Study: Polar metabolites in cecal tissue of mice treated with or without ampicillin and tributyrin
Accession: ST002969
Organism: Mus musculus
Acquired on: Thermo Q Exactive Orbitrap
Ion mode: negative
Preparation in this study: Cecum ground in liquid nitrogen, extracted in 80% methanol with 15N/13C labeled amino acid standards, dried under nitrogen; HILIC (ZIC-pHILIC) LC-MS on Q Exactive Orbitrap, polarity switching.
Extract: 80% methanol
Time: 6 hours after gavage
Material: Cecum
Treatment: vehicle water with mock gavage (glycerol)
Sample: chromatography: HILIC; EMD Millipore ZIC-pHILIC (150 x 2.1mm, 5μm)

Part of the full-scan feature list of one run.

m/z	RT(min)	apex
603.027	4.63	2.5e5
441.301	4.63	2.0e5
774.537	4.63	9.7e4
860.403	4.63	7.6e4
607.021	4.63	7.0e4
584.261	4.63	6.6e4
510.289	4.63	6.3e4
258.117	4.65	1.4e5
383.044	4.65	1.1e5
395.080	4.65	7.9e4
200.129	4.65	6.0e4
451.343	4.66	5.5e4
593.369	4.66	4.9e4
135.971	4.68	4.1e5
135.945	4.68	1.6e5
314.101	4.68	1.6e5
159.103	4.68	1.5e5
300.122	4.68	5.7e4
569.279	4.69	1.2e5
629.333	4.69	9.2e4
730.376	4.69	8.3e4
450.094	4.69	8.3e4
594.378	4.69	6.9e4
596.394	4.69	5.2e4
444.333	4.69	4.9e4
257.139	4.71	4.9e5
91.030	4.71	3.8e5
129.056	4.71	3.7e5
280.122	4.71	3.2e5
349.238	4.71	2.0e5
97.004	4.71	1.5e5
93.010	4.71	1.0e5
137.941	4.71	5.9e4
604.326	4.72	3.4e5
451.090	4.72	3.4e5
463.283	4.72	3.3e5
522.356	4.72	2.6e5
612.331	4.72	2.3e5
438.271	4.72	2.0e5
628.326	4.72	1.3e5
606.342	4.72	1.3e5
592.362	4.72	1.2e5
459.252	4.72	9.3e4
442.305	4.72	7.7e4
582.376	4.72	6.9e4
803.487	4.72	6.2e4
850.522	4.72	5.2e4
614.348	4.72	5.0e4
627.318	4.72	4.9e4
112.986	4.74	2.5e5
232.065	4.74	2.4e5
181.025	4.74	1.1e5
329.190	4.74	9.7e4
72.993	4.74	7.4e4
308.137	4.74	5.0e4
494.325	4.75	5.4e5
508.340	4.75	4.7e5
524.335	4.75	2.7e5
570.341	4.75	2.7e5
590.347	4.75	2.1e5
468.249	4.75	1.6e5
562.794	4.75	1.3e5
586.316	4.75	1.1e5
492.310	4.75	9.9e4
494.258	4.75	8.9e4
461.267	4.75	8.9e4
520.339	4.75	7.5e4
543.263	4.75	6.8e4
576.809	4.75	5.2e4
322.099	4.77	4.4e5
154.087	4.77	4.1e5
329.233	4.77	3.5e5
271.061	4.77	2.8e5
214.054	4.77	2.7e5
279.614	4.77	2.3e5
208.065	4.77	2.2e5
111.009	4.77	2.1e5
307.111	4.77	2.1e5
164.900	4.77	1.9e5
331.249	4.77	1.6e5
409.236	4.77	1.4e5
175.097	4.77	1.3e5
208.028	4.77	1.1e5
316.125	4.77	1.1e5
363.218	4.77	1.1e5
301.111	4.77	1.1e5
243.044	4.77	1.0e5
218.049	4.77	9.8e4
216.034	4.77	9.0e4
316.107	4.77	8.7e4
199.061	4.77	8.7e4
309.127	4.77	8.5e4
203.093	4.77	8.4e4
211.055	4.77	8.4e4
227.092	4.77	7.7e4
267.160	4.77	7.1e4
199.134	4.77	6.0e4
93.035	4.77	5.1e4
445.190	4.78	5.5e5
453.232	4.78	4.3e5
567.301	4.78	2.8e5
484.274	4.78	2.7e5
572.035	4.78	2.5e5
768.409	4.78	2.4e5
570.038	4.78	2.4e5
473.293	4.78	2.3e5
506.325	4.78	2.2e5
463.343	4.78	1.9e5
510.253	4.78	1.8e5
794.498	4.78	1.7e5
495.296	4.78	1.6e5
552.367	4.78	1.5e5
501.217	4.78	1.4e5
555.263	4.78	1.1e5
459.312	4.78	9.8e4
537.252	4.78	9.7e4
570.284	4.78	9.0e4
467.247	4.78	8.2e4
477.358	4.78	7.6e4
555.785	4.78	7.4e4
316.117	4.80	4.9e5
73.012	4.80	4.8e5
324.133	4.80	4.8e5
216.070	4.80	4.6e5
137.028	4.80	4.4e5
247.028	4.80	3.9e5
181.992	4.80	3.9e5
225.113	4.80	3.7e5
316.135	4.80	3.4e5
435.275	4.80	3.2e5
157.087	4.80	3.1e5
162.903	4.80	3.1e5
133.992	4.80	3.0e5
302.599	4.80	2.8e5
95.025	4.80	2.7e5
201.077	4.80	2.4e5
173.045	4.80	2.3e5
275.149	4.80	2.3e5
241.072	4.80	2.3e5
151.040	4.80	2.2e5
297.077	4.80	2.2e5
202.054	4.80	1.9e5
283.155	4.80	1.9e5
211.134	4.80	1.9e5
348.149	4.80	1.8e5
353.233	4.80	1.7e5
255.133	4.80	1.6e5
289.111	4.80	1.5e5
185.082	4.80	1.3e5
113.061	4.80	1.3e5
179.071	4.80	1.2e5
283.146	4.80	1.2e5
263.129	4.80	1.2e5
187.097	4.80	1.1e5
152.072	4.80	1.1e5
215.092	4.80	1.1e5
280.622	4.80	1.0e5
199.097	4.80	1.0e5
213.077	4.80	9.8e4
125.061	4.80	9.8e4
309.117	4.80	9.6e4
255.124	4.80	9.3e4
201.040	4.80	9.1e4
301.130	4.80	9.0e4
110.025	4.80	9.0e4
203.129	4.80	8.4e4
166.530	4.80	7.1e4
186.114	4.80	6.7e4
193.018	4.80	6.7e4
241.145	4.80	6.5e4
245.103	4.80	6.5e4
127.040	4.80	6.4e4
202.018	4.80	5.8e4
167.071	4.80	5.1e4
155.071	4.80	5.1e4
166.051	4.80	4.8e4
511.273	4.81	5.3e5
561.310	4.81	5.0e5
461.290	4.81	4.7e5
547.295	4.81	4.6e5
526.315	4.81	4.3e5
455.247	4.81	4.2e5
449.291	4.81	3.8e5
526.351	4.81	3.7e5
443.317	4.81	3.6e5
849.625	4.81	3.5e5
697.358	4.81	3.0e5
450.299	4.81	2.9e5
490.328	4.81	2.9e5
530.280	4.81	2.8e5
545.279	4.81	2.6e5
445.296	4.81	2.6e5
549.252	4.81	2.5e5
439.180	4.81	2.5e5
629.417	4.81	2.5e5
552.332	4.81	2.5e5
608.359	4.81	2.3e5
570.310	4.81	2.2e5
521.257	4.81	2.2e5
589.304	4.81	2.2e5
